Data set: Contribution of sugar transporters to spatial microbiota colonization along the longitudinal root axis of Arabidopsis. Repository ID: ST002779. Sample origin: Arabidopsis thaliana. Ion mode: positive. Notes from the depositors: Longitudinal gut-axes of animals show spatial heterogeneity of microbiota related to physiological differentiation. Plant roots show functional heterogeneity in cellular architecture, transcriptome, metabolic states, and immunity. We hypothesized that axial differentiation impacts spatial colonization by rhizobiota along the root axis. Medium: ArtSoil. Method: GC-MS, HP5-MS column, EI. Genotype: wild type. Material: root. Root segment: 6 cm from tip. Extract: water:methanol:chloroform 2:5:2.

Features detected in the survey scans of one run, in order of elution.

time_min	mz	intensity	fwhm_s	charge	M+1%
5.22	159.080	4.8e3	1	-	-
5.23	117.038	2.9e3	1	-	-
5.23	120.060	8.1e3	1	-	-
5.23	100.012	7.7e3	1	-	-
5.23	143.010	5.5e3	1	-	-
5.23	91.036	2.9e3	2	-	-
5.24	229.068	1.7e4	1	1	17
5.24	140.028	1.1e4	1	-	-
5.24	103.054	9.6e3	1	-	-
5.24	118.045	9.5e3	5	-	-
5.24	90.033	6.7e3	1	-	-
5.26	100.008	5.7e3	4	-	-
5.26	110.018	2.6e4	2	1	14
5.26	81.013	2.4e4	1	-	-
5.26	72.036	2.1e4	5	-	-
5.26	60.025	2.0e4	2	-	-
5.26	119.072	1.9e4	1	-	-
5.26	177.101	1.8e4	1	-	-
5.26	157.054	1.7e4	1	-	-
5.26	125.029	1.5e4	1	-	-
5.26	156.047	1.4e4	1	-	-
5.26	123.033	1.3e4	1	-	-
5.26	61.011	1.3e4	4	-	-
5.26	63.005	1.3e4	14	-	-
5.26	96.005	1.2e4	1	-	-
5.26	216.060	9.7e3	1	-	-
5.26	126.021	7.9e3	1	-	-
5.26	105.025	6.0e3	1	-	-
5.26	91.032	5.6e3	2	-	-
5.26	117.049	5.4e3	2	-	-
5.26	87.049	5.0e3	2	-	-
5.26	120.078	4.9e3	1	-	-
5.26	133.038	4.6e3	2	-	-
5.26	102.032	4.1e3	1	-	-
5.26	124.047	3.8e3	1	-	-
5.26	83.022	3.4e3	1	-	-
5.26	71.029	3.3e3	4	-	-
5.26	181.075	3.2e3	1	-	-
5.26	231.071	3.0e3	1	-	-
5.26	178.101	3.0e3	1	-	-
